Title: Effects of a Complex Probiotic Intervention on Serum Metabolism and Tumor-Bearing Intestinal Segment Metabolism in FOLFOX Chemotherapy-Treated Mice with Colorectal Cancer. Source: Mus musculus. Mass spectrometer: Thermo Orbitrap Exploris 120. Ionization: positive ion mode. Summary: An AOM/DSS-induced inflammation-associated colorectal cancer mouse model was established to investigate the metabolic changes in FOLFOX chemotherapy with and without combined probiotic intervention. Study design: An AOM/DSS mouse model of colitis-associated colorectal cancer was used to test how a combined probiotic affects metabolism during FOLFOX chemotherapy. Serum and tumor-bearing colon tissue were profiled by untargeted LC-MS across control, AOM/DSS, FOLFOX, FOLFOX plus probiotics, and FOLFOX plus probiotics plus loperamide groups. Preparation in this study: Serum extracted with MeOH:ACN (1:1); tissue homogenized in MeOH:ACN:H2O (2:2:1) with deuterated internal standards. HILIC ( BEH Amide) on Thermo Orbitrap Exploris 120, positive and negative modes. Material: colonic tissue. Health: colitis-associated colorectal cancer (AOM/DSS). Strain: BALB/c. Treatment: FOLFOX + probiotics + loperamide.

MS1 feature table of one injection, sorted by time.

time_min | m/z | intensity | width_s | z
1.59 | 210.079 | 7.1e5 | 5 | -
1.59 | 196.083 | 4.4e5 | 5 | -
1.59 | 422.326 | 4.1e5 | 9 | 1
1.59 | 318.181 | 3.3e5 | 5 | -
1.60 | 225.090 | 2.4e6 | 5 | -
1.60 | 182.048 | 6.8e5 | 5 | -
1.60 | 122.081 | 4.6e5 | 32 | -
1.60 | 219.076 | 4.4e5 | 7 | -
1.60 | 229.060 | 3.2e5 | 3 | -
1.60 | 594.376 | 3.1e5 | 15 | -
1.60 | 186.112 | 2.8e5 | 8 | -
1.60 | 245.034 | 2.5e5 | 4 | -
1.61 | 835.665 | 1.4e6 | 9 | 1
1.61 | 312.130 | 1.0e6 | 5 | 1
1.61 | 851.639 | 9.5e5 | 7 | 1
1.61 | 191.118 | 8.0e5 | 4 | -
1.61 | 244.190 | 2.5e5 | 5 | -
1.62 | 108.055 | 2.5e6 | 18 | -
1.62 | 833.650 | 1.8e6 | 7 | 1
1.62 | 849.624 | 1.4e6 | 7 | 1
1.62 | 799.668 | 1.1e6 | 8 | 1
1.62 | 90.186 | 9.4e5 | 7 | -
1.62 | 303.173 | 8.5e5 | 5 | 1
1.62 | 293.059 | 7.5e5 | 13 | -
1.62 | 90.410 | 5.4e5 | 7 | -
1.62 | 90.297 | 4.4e5 | 7 | -
1.62 | 184.003 | 4.4e5 | 19 | -
1.62 | 90.055 | 3.8e5 | 32 | -
1.62 | 244.129 | 3.8e5 | 9 | -
1.62 | 831.634 | 3.7e5 | 7 | 1
1.62 | 805.620 | 3.5e5 | 12 | 1
1.62 | 113.071 | 3.3e5 | 28 | -
1.62 | 180.088 | 3.0e5 | 5 | -
1.62 | 847.608 | 2.8e5 | 7 | 1
1.62 | 823.606 | 2.6e5 | 6 | 1
1.62 | 90.521 | 2.6e5 | 8 | -
1.62 | 384.310 | 2.5e5 | 7 | -
1.63 | 386.326 | 1.3e6 | 7 | 1
1.63 | 70.029 | 1.1e6 | 33 | -
1.63 | 163.050 | 1.0e6 | 23 | -
1.63 | 227.114 | 8.5e5 | 6 | -
1.63 | 464.386 | 7.6e5 | 7 | 1
1.63 | 78.174 | 7.2e5 | 4 | -
1.63 | 797.655 | 3.7e5 | 7 | 1
1.63 | 708.597 | 2.5e5 | 9 | -
1.64 | 136.062 | 1.9e6 | 17 | -
1.64 | 118.032 | 1.3e6 | 24 | -
1.64 | 165.066 | 6.2e5 | 34 | -
1.64 | 335.127 | 5.5e5 | 5 | -
1.64 | 380.185 | 5.1e5 | 5 | -
1.64 | 396.311 | 3.4e5 | 7 | -
1.64 | 286.089 | 3.3e5 | 9 | -
1.64 | 771.639 | 3.2e5 | 7 | 1
1.64 | 302.063 | 2.9e5 | 9 | -
1.64 | 123.940 | 2.4e5 | 12 | -
1.64 | 326.138 | 2.3e5 | 4 | -
1.65 | 124.024 | 6.9e5 | 31 | -
1.65 | 781.621 | 5.6e5 | 7 | 1
1.65 | 358.295 | 2.7e5 | 9 | -
1.65 | 168.025 | 2.6e5 | 17 | -
1.65 | 169.061 | 2.6e5 | 30 | -
1.67 | 298.114 | 3.1e6 | 5 | 1
1.67 | 166.072 | 2.2e6 | 5 | 1
1.67 | 259.103 | 8.6e5 | 4 | -
1.67 | 779.604 | 5.6e5 | 6 | 1
1.67 | 166.051 | 5.5e5 | 29 | -
1.67 | 795.576 | 3.9e5 | 5 | 1
1.67 | 88.050 | 3.6e5 | 25 | -
1.67 | 336.070 | 3.5e5 | 5 | -
1.67 | 329.182 | 2.4e5 | 11 | -
1.68 | 104.107 | 1.8e6 | 26 | -
1.68 | 77.951 | 1.1e6 | 2 | -
1.68 | 370.295 | 8.0e5 | 7 | 1
1.68 | 142.035 | 7.9e5 | 27 | -
1.68 | 392.279 | 5.0e5 | 7 | -
1.68 | 755.605 | 5.0e5 | 6 | 1
1.68 | 182.032 | 3.1e5 | 20 | -
1.68 | 84.181 | 2.6e5 | 5 | -
1.68 | 415.291 | 2.5e5 | 5 | -
1.68 | 562.421 | 2.4e5 | 5 | -
1.68 | 608.392 | 2.3e5 | 13 | -
1.69 | 140.002 | 2.8e6 | 30 | 1
1.69 | 753.589 | 1.4e6 | 6 | 1
1.69 | 751.573 | 1.2e6 | 6 | 1
1.69 | 767.544 | 1.1e6 | 6 | 1
1.69 | 743.605 | 9.0e5 | 5 | 1
1.69 | 126.066 | 4.7e5 | 19 | -
1.69 | 826.505 | 4.1e5 | 6 | -
1.69 | 88.076 | 3.7e5 | 33 | -
1.69 | 739.571 | 3.6e5 | 4 | 1
1.69 | 916.617 | 3.3e5 | 3 | -
1.69 | 231.058 | 3.2e5 | 28 | -
1.69 | 98.975 | 2.7e5 | 18 | -
1.69 | 678.558 | 2.5e5 | 9 | -
1.70 | 81.066 | 1.3e6 | 5 | -
1.70 | 379.295 | 1.2e6 | 3 | 1
1.70 | 81.290 | 1.0e6 | 5 | -
1.70 | 769.561 | 1.0e6 | 7 | 1
1.70 | 329.149 | 8.8e5 | 5 | -
1.70 | 548.407 | 7.0e5 | 5 | 1
1.70 | 436.355 | 7.0e5 | 5 | 1
1.70 | 745.623 | 6.1e5 | 4 | -
1.70 | 81.178 | 4.8e5 | 5 | -
1.70 | 81.401 | 4.7e5 | 5 | -
1.70 | 383.789 | 4.5e5 | 6 | -
1.70 | 536.406 | 4.0e5 | 5 | -
1.70 | 205.060 | 3.7e5 | 11 | -
1.70 | 391.777 | 3.7e5 | 5 | -
1.70 | 810.531 | 3.1e5 | 5 | -
1.70 | 388.226 | 3.0e5 | 6 | -
1.70 | 532.375 | 2.9e5 | 4 | -
1.70 | 734.041 | 2.7e5 | 3 | -
1.70 | 1004.626 | 2.6e5 | 3 | -
1.71 | 714.560 | 1.9e6 | 5 | 2
1.71 | 264.107 | 1.5e6 | 11 | 1
1.71 | 115.086 | 1.2e6 | 10 | -
1.71 | 726.056 | 6.7e5 | 5 | -
1.71 | 158.012 | 6.7e5 | 23 | -
1.71 | 152.056 | 2.8e5 | 5 | -
1.71 | 1078.846 | 2.7e5 | 4 | 2
1.71 | 582.375 | 2.4e5 | 5 | -
1.72 | 715.572 | 1.4e6 | 5 | 1
1.72 | 199.001 | 8.8e5 | 28 | -
1.72 | 80.618 | 8.0e5 | 6 | -
1.72 | 716.061 | 7.4e5 | 5 | -
1.72 | 82.393 | 6.9e5 | 5 | -
1.72 | 534.393 | 5.9e5 | 5 | 1
1.72 | 1084.823 | 5.7e5 | 5 | 2
1.72 | 761.630 | 5.6e5 | 6 | -
1.72 | 1064.839 | 4.7e5 | 3 | 2
1.72 | 371.264 | 4.5e5 | 4 | -
1.72 | 713.555 | 4.4e5 | 5 | 2
1.72 | 80.729 | 4.1e5 | 5 | -
1.72 | 727.515 | 4.1e5 | 5 | -
1.72 | 988.653 | 3.8e5 | 5 | 1
1.72 | 200.996 | 3.7e5 | 21 | -
1.72 | 1073.831 | 3.5e5 | 5 | 2
1.72 | 704.063 | 3.3e5 | 5 | -
1.72 | 1076.332 | 3.3e5 | 3 | 2
1.72 | 518.360 | 3.1e5 | 5 | -
1.72 | 82.504 | 2.7e5 | 5 | -
1.72 | 596.371 | 2.5e5 | 4 | -
1.72 | 725.048 | 2.4e5 | 3 | -
1.73 | 184.073 | 3.1e6 | 6 | -
1.73 | 77.951 | 3.0e6 | 5 | -
1.73 | 78.398 | 2.7e6 | 5 | -
1.73 | 723.542 | 2.4e6 | 6 | 1
1.73 | 520.376 | 2.1e6 | 5 | 1
1.73 | 739.514 | 1.8e6 | 6 | 1
1.73 | 573.373 | 1.6e6 | 5 | -
1.73 | 722.546 | 1.5e6 | 5 | 2
1.73 | 199.999 | 5.5e5 | 22 | -
1.73 | 175.896 | 4.9e5 | 5 | -
1.73 | 801.543 | 3.6e5 | 5 | -
1.73 | 78.510 | 3.5e5 | 5 | -
1.73 | 986.223 | 3.4e5 | 3 | -
1.73 | 636.496 | 2.8e5 | 3 | -
1.74 | 704.512 | 1.4e6 | 6 | -
1.74 | 590.319 | 7.1e5 | 5 | 1
1.74 | 76.618 | 6.1e5 | 6 | -
1.74 | 104.992 | 5.0e5 | 24 | -
1.74 | 711.544 | 4.7e5 | 5 | 1
1.74 | 530.357 | 4.3e5 | 5 | -
1.74 | 154.167 | 4.0e5 | 4 | -
1.74 | 526.329 | 2.9e5 | 7 | -
1.74 | 76.730 | 2.5e5 | 4 | -
1.75 | 566.321 | 2.3e6 | 5 | 1
1.75 | 201.087 | 1.7e6 | 5 | -
1.75 | 87.044 | 1.2e6 | 4 | -
1.75 | 528.341 | 1.2e6 | 5 | 1
1.75 | 148.042 | 1.1e6 | 5 | -
1.75 | 1182.908 | 5.2e5 | 3 | 1
1.75 | 632.467 | 4.5e5 | 6 | -
1.75 | 630.448 | 3.8e5 | 5 | -
1.75 | 514.328 | 3.7e5 | 3 | -
1.75 | 622.482 | 3.3e5 | 4 | -
1.75 | 687.541 | 2.7e5 | 5 | -
1.76 | 582.294 | 1.9e6 | 5 | 1
1.76 | 1023.677 | 1.2e6 | 4 | 1
1.76 | 183.061 | 9.8e5 | 24 | -
1.76 | 344.279 | 8.7e5 | 4 | 1
1.76 | 634.480 | 8.3e5 | 5 | 1
1.76 | 167.048 | 7.6e5 | 28 | -
1.76 | 148.075 | 7.1e5 | 3 | -
1.76 | 1166.880 | 5.9e5 | 3 | 1
1.76 | 75.061 | 5.5e5 | 6 | -
1.76 | 1049.694 | 3.8e5 | 5 | -
1.76 | 697.523 | 3.3e5 | 5 | -
1.76 | 602.392 | 2.8e5 | 4 | -
1.76 | 368.279 | 2.8e5 | 9 | -
1.76 | 646.421 | 2.6e5 | 3 | -
1.76 | 75.172 | 2.4e5 | 3 | -
1.78 | 504.285 | 1.9e6 | 5 | 1
1.78 | 1009.658 | 8.5e5 | 3 | 1
1.78 | 673.529 | 8.4e5 | 5 | 1
1.78 | 1065.685 | 5.5e5 | 3 | -
1.78 | 174.149 | 4.3e5 | 4 | -
1.78 | 620.463 | 4.2e5 | 5 | -
1.78 | 661.528 | 3.5e5 | 3 | -
1.78 | 971.682 | 3.3e5 | 3 | -
1.78 | 126.102 | 3.0e5 | 29 | -
1.78 | 288.155 | 2.8e5 | 8 | -
1.78 | 128.082 | 2.6e5 | 34 | -
1.78 | 510.295 | 2.5e5 | 3 | -
1.78 | 342.263 | 2.4e5 | 3 | -
1.79 | 518.300 | 3.2e6 | 5 | 1
1.79 | 594.449 | 3.2e6 | 5 | 1
1.79 | 490.329 | 3.0e6 | 5 | 1
1.79 | 530.324 | 2.1e6 | 5 | 1
1.79 | 902.570 | 1.9e6 | 3 | 1
1.79 | 959.685 | 1.7e6 | 3 | 1
1.79 | 528.307 | 1.5e6 | 5 | 1
1.79 | 1007.645 | 9.6e5 | 3 | 1
1.79 | 628.433 | 6.9e5 | 5 | 1
1.79 | 831.693 | 5.7e5 | 5 | -
1.79 | 309.090 | 4.5e5 | 6 | -
1.79 | 561.314 | 4.3e5 | 4 | -
1.79 | 130.159 | 4.3e5 | 28 | -
1.79 | 925.516 | 3.8e5 | 4 | 1
1.79 | 89.115 | 3.6e5 | 10 | -
1.79 | 151.098 | 3.3e5 | 6 | -
1.79 | 70.065 | 3.2e5 | 23 | -
1.79 | 540.248 | 3.0e5 | 5 | -
1.80 | 943.651 | 3.2e6 | 4 | 1
1.80 | 604.433 | 3.2e6 | 5 | 1
1.80 | 542.322 | 2.5e6 | 5 | 1
1.80 | 985.658 | 1.9e6 | 7 | -
1.80 | 945.665 | 1.7e6 | 4 | 1
1.80 | 1001.690 | 1.6e6 | 3 | 1
1.80 | 999.677 | 1.6e6 | 3 | 1
1.80 | 887.562 | 8.5e5 | 3 | 1
1.80 | 909.544 | 5.6e5 | 5 | 1
1.80 | 989.600 | 4.6e5 | 4 | -
1.80 | 548.276 | 4.1e5 | 5 | -
1.80 | 829.678 | 3.8e5 | 5 | 1
1.80 | 885.546 | 3.4e5 | 3 | -
1.80 | 564.248 | 3.3e5 | 3 | -
1.80 | 558.322 | 2.9e5 | 5 | -
1.80 | 120.087 | 2.7e5 | 3 | -
1.80 | 524.250 | 2.5e5 | 3 | -
1.80 | 366.263 | 2.4e5 | 5 | -
1.80 | 164.082 | 2.4e5 | 26 | -
1.80 | 508.278 | 2.4e5 | 3 | -
1.81 | 592.433 | 3.2e6 | 5 | 1
1.81 | 228.098 | 2.9e6 | 4 | 1
1.81 | 455.188 | 2.5e6 | 3 | 1
1.81 | 602.417 | 1.7e6 | 5 | 1
1.81 | 707.436 | 1.1e6 | 3 | 1
1.81 | 627.534 | 9.1e5 | 5 | 1
1.81 | 975.677 | 8.6e5 | 5 | -
1.81 | 691.404 | 5.2e5 | 3 | -
1.81 | 103.131 | 5.0e5 | 34 | -
1.81 | 127.097 | 4.9e5 | 30 | -
1.81 | 632.401 | 4.6e5 | 4 | 1
1.81 | 546.303 | 4.1e5 | 3 | -
1.81 | 749.445 | 4.0e5 | 4 | -
1.81 | 476.312 | 3.7e5 | 5 | -
1.81 | 949.600 | 3.5e5 | 4 | -
1.81 | 1039.669 | 3.3e5 | 3 | -
1.81 | 266.053 | 3.2e5 | 3 | -
1.81 | 991.610 | 3.1e5 | 3 | -
1.81 | 625.519 | 2.9e5 | 3 | -
1.81 | 120.102 | 2.8e5 | 19 | -
1.82 | 249.126 | 1.8e6 | 4 | -
1.82 | 983.644 | 1.5e6 | 6 | 1
1.82 | 558.295 | 1.2e6 | 5 | -
1.82 | 598.386 | 9.7e5 | 5 | 1
1.82 | 925.603 | 8.8e5 | 3 | 1
1.82 | 979.605 | 8.2e5 | 3 | -
1.82 | 981.625 | 6.8e5 | 5 | 1
1.82 | 747.428 | 6.6e5 | 3 | -
1.82 | 918.640 | 6.5e5 | 3 | -
1.82 | 915.619 | 5.4e5 | 3 | 1
1.82 | 900.553 | 4.5e5 | 3 | -
1.82 | 339.141 | 4.2e5 | 3 | -
1.82 | 616.374 | 3.4e5 | 5 | -
1.82 | 967.605 | 3.2e5 | 3 | -
1.82 | 474.295 | 3.2e5 | 5 | -
1.82 | 116.079 | 2.7e5 | 3 | -
1.82 | 285.098 | 2.5e5 | 5 | -
1.82 | 130.086 | 2.4e5 | 3 | -
1.83 | 566.417 | 3.1e6 | 4 | 1
1.83 | 450.297 | 2.1e6 | 4 | 1
1.83 | 594.484 | 1.9e6 | 4 | 1
1.83 | 876.554 | 1.9e6 | 5 | 1
1.83 | 957.628 | 1.7e6 | 3 | 1
1.83 | 933.628 | 1.7e6 | 3 | 1
1.83 | 745.586 | 1.1e6 | 3 | -
1.83 | 516.300 | 1.0e6 | 4 | -
1.83 | 953.588 | 1.0e6 | 3 | -
1.83 | 596.370 | 9.3e5 | 4 | -
1.83 | 492.310 | 7.5e5 | 4 | -
1.83 | 1013.692 | 7.4e5 | 3 | -
1.83 | 500.253 | 5.4e5 | 3 | -
1.83 | 498.289 | 4.6e5 | 5 | -
1.83 | 940.585 | 4.5e5 | 3 | -
1.83 | 599.503 | 4.3e5 | 3 | -
1.83 | 184.078 | 3.6e5 | 7 | -
1.83 | 100.179 | 3.5e5 | 3 | -
1.83 | 118.086 | 3.5e5 | 33 | -
1.83 | 100.039 | 3.4e5 | 27 | -
1.83 | 1011.672 | 3.3e5 | 6 | -
1.83 | 109.575 | 2.9e5 | 3 | -
1.84 | 564.401 | 2.6e6 | 4 | 1
1.84 | 899.586 | 1.5e6 | 3 | -
1.84 | 484.279 | 6.3e5 | 4 | -
1.84 | 1003.705 | 6.0e5 | 6 | -
1.84 | 498.414 | 5.7e5 | 3 | -
1.85 | 566.453 | 2.9e6 | 4 | 1
1.85 | 492.366 | 1.4e6 | 3 | 1
1.85 | 751.462 | 1.0e6 | 3 | -
1.85 | 986.661 | 7.7e5 | 6 | -
1.85 | 602.349 | 7.0e5 | 3 | -
1.85 | 840.573 | 5.8e5 | 4 | -
1.85 | 834.525 | 4.5e5 | 3 | -
1.85 | 897.570 | 4.5e5 | 3 | -
1.85 | 591.459 | 4.0e5 | 3 | -
1.85 | 99.092 | 3.5e5 | 32 | -
1.85 | 148.039 | 3.4e5 | 33 | -
1.85 | 79.953 | 3.3e5 | 3 | -
1.85 | 254.117 | 3.0e5 | 3 | -
1.86 | 717.553 | 2.7e6 | 4 | 1
1.86 | 588.343 | 1.8e6 | 3 | -
1.86 | 878.570 | 1.7e6 | 3 | -
1.86 | 880.588 | 1.3e6 | 2 | -
1.86 | 586.328 | 8.5e5 | 3 | -
1.86 | 973.660 | 6.7e5 | 3 | -
1.86 | 810.529 | 6.4e5 | 3 | -
1.86 | 590.455 | 6.4e5 | 4 | -
1.86 | 558.355 | 4.6e5 | 3 | -
1.86 | 500.308 | 3.7e5 | 5 | -
1.86 | 500.276 | 3.5e5 | 3 | -
1.88 | 1071.733 | 2.1e6 | 3 | 1
1.88 | 534.355 | 2.1e6 | 3 | -
1.88 | 788.544 | 2.0e6 | 3 | -
1.88 | 1069.717 | 1.8e6 | 3 | 1
1.88 | 790.556 | 1.7e6 | 3 | -
1.88 | 464.336 | 1.7e6 | 3 | 1
1.88 | 472.399 | 1.6e6 | 4 | -
1.88 | 535.354 | 1.5e6 | 3 | -
1.88 | 131.094 | 9.9e5 | 4 | -
1.88 | 116.416 | 9.1e5 | 3 | -
1.88 | 1059.728 | 7.7e5 | 3 | -
1.88 | 854.572 | 6.9e5 | 3 | -
1.88 | 606.362 | 6.8e5 | 3 | -
1.88 | 490.351 | 5.0e5 | 3 | -
1.88 | 130.840 | 3.8e5 | 3 | -
1.88 | 131.344 | 3.3e5 | 3 | -
1.89 | 706.378 | 2.2e6 | 3 | 1
1.89 | 1033.717 | 1.9e6 | 3 | -
1.89 | 580.409 | 1.6e6 | 3 | -
1.89 | 1031.697 | 1.4e6 | 3 | -
1.89 | 466.352 | 1.3e6 | 4 | 1
1.89 | 852.557 | 1.0e6 | 3 | -
1.89 | 1067.700 | 9.5e5 | 3 | -
1.89 | 116.192 | 8.1e5 | 3 | -
1.89 | 130.590 | 5.2e5 | 3 | -
1.89 | 227.139 | 3.5e5 | 8 | -
1.90 | 532.338 | 1.4e6 | 4 | -
1.90 | 554.360 | 1.3e6 | 3 | -
1.90 | 353.232 | 1.2e6 | 7 | -
1.90 | 1041.683 | 1.2e6 | 3 | 1
1.90 | 131.091 | 3.7e5 | 4 | -
1.91 | 1003.663 | 2.8e6 | 2 | -
1.91 | 138.043 | 1.5e6 | 6 | -
1.91 | 776.418 | 9.1e5 | 3 | -
1.91 | 237.123 | 7.1e5 | 4 | -
1.92 | 764.419 | 2.0e6 | 3 | 1
1.92 | 1001.652 | 1.6e6 | 2 | 1
1.92 | 650.460 | 9.8e5 | 5 | -
1.92 | 786.401 | 9.1e5 | 4 | 1
1.92 | 1031.737 | 4.9e5 | 3 | -
1.92 | 515.314 | 4.7e5 | 3 | -
1.93 | 554.392 | 3.2e6 | 4 | 1
1.93 | 110.186 | 2.1e6 | 2 | -
1.93 | 532.375 | 1.9e6 | 4 | -
1.93 | 124.086 | 1.5e6 | 4 | -
1.93 | 574.315 | 8.7e5 | 3 | -
1.93 | 124.210 | 8.3e5 | 3 | -
1.93 | 108.629 | 7.1e5 | 3 | -
1.93 | 124.337 | 5.9e5 | 3 | -
1.93 | 341.305 | 5.9e5 | 3 | -
1.93 | 83.379 | 5.5e5 | 3 | -
1.93 | 705.443 | 5.3e5 | 3 | -
1.93 | 770.369 | 5.0e5 | 4 | -
1.93 | 155.125 | 3.3e5 | 5 | -
1.93 | 438.317 | 3.0e5 | 5 | -
1.94 | 516.305 | 2.9e6 | 4 | -
1.94 | 772.386 | 8.0e5 | 3 | -
1.94 | 974.626 | 6.8e5 | 2 | -
1.94 | 295.165 | 3.3e5 | 5 | -
1.95 | 502.290 | 2.7e6 | 5 | 1
1.95 | 532.279 | 2.3e6 | 3 | -
1.95 | 949.619 | 1.8e6 | 3 | 1
1.95 | 959.603 | 1.8e6 | 3 | -
1.95 | 935.600 | 1.6e6 | 3 | -
1.95 | 267.134 | 1.3e6 | 3 | -
1.95 | 430.352 | 9.0e5 | 3 | -
1.95 | 492.308 | 7.8e5 | 3 | -
1.95 | 137.052 | 6.6e5 | 5 | -
